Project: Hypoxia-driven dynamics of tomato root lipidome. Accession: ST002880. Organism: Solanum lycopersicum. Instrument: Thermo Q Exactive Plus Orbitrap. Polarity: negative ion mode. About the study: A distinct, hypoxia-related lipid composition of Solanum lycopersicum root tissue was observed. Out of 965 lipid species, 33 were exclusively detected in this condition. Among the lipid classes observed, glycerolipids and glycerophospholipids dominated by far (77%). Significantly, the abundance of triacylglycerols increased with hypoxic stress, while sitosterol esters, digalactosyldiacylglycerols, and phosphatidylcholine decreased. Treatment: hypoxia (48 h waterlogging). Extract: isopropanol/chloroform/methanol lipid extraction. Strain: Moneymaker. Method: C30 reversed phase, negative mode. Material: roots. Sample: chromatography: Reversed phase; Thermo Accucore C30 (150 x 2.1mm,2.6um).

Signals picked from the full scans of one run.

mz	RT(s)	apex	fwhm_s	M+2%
113.0228	143	8.4e4	3	-
144.9164	144	9.2e4	17	-
146.9222	145	2.5e5	339	-
121.0281	145	2.2e5	9	-
117.9177	147	3.1e5	4	-
101.9227	147	1.3e5	33	-
129.9350	147	6.9e4	6	-
148.9378	147	9.4e4	48	-
113.0226	147	8.5e4	4	-
319.2312	148	1.6e5	24	-
115.9152	149	8.3e4	10	-
100.9245	149	4.1e5	3	-
339.1998	149	3.3e5	40	-
112.9460	149	6.9e4	10	-
337.2056	150	7.8e4	14	-
113.9248	151	5.3e5	5	-
117.9177	153	2.8e5	4	-
113.9248	156	5.0e5	5	-
121.0281	156	2.8e5	32	-
163.8963	156	2.5e5	62	-
206.9720	156	1.4e5	172	-
112.9804	156	7.2e4	14	-
146.9302	156	1.1e5	190	-
115.9152	156	7.7e4	21	-
100.9245	157	4.2e5	12	-
144.9164	157	8.4e4	28	-
146.9374	157	8.2e4	17	-
299.0955	157	8.2e4	20	-
328.0984	157	7.4e4	15	-
178.9768	157	7.0e4	136	-
344.0932	158	2.3e5	21	-
113.0230	158	9.9e4	5	-
144.9779	158	7.0e4	3	-
115.9591	158	6.8e4	5	-
112.9883	159	8.2e4	35	-
112.9803	159	7.8e4	8	-
144.9797	160	8.0e4	6	-
115.9604	160	7.3e4	6	-
115.8786	162	7.6e4	12	-
144.8657	162	7.5e4	21	-
343.8522	162	6.8e4	87	-
117.9177	162	3.0e5	4	-
174.9254	162	1.6e5	115	-
566.3463	162	1.4e5	30	-
129.9351	162	8.2e4	57	-
341.8572	163	1.5e5	314	-
113.0237	164	7.9e4	5	-
115.9156	165	7.7e4	19	-
142.9279	166	6.2e5	4	-
130.9277	166	1.9e5	15	-
171.9459	166	1.3e5	87	-
144.9282	166	8.8e4	30	-
112.9883	166	7.9e4	19	-
193.9304	167	8.1e4	9	-
112.9451	167	7.8e4	21	-
100.9245	169	4.2e5	3	-
134.9205	169	1.1e5	21	-
171.9308	169	9.1e4	100	-
478.2938	169	7.7e4	16	-
130.9277	171	1.9e5	31	-
147.9200	171	1.7e5	338	-
112.9459	171	7.8e4	5	-
112.9801	171	7.6e4	25	-
144.8667	171	7.6e4	5	-
115.8795	171	7.5e4	4	-
191.9243	171	6.9e4	14	-
131.9143	172	4.5e5	8	-
117.9349	172	4.3e5	14	-
101.9400	172	3.3e5	45	-
146.9374	172	8.2e4	16	-
113.9248	173	5.5e5	20	-
115.9593	173	8.1e4	17	-
144.9780	173	7.9e4	17	-
340.8596	173	7.2e4	218	-
114.9327	174	3.2e5	44	-
241.9133	174	2.0e5	93	-
213.9181	174	1.9e5	162	-
113.0228	174	1.0e5	4	-
144.9170	174	9.5e4	24	-
115.9152	174	8.8e4	10	-
144.9167	174	7.6e4	10	-
226.9780	176	1.6e5	48	-
193.9305	176	7.8e4	7	-
115.8783	176	7.0e4	9	-
572.3840	176	9.2e4	33	-
112.9446	178	7.9e4	11	-
118.9313	180	7.7e4	124	-
113.9248	181	5.3e5	8	-
100.9245	181	4.3e5	10	-
115.9157	181	8.0e4	3	-
115.9153	181	7.3e4	14	-
484.3316	184	1.7e5	24	-
101.9399	186	2.9e5	7	-
113.0228	186	9.9e4	4	-
117.9177	187	3.2e5	12	-
144.9165	187	8.8e4	19	-
115.9152	187	8.1e4	9	-
115.9159	187	6.9e4	3	-
100.9245	188	4.4e5	10	-
295.2278	188	9.8e4	11	-
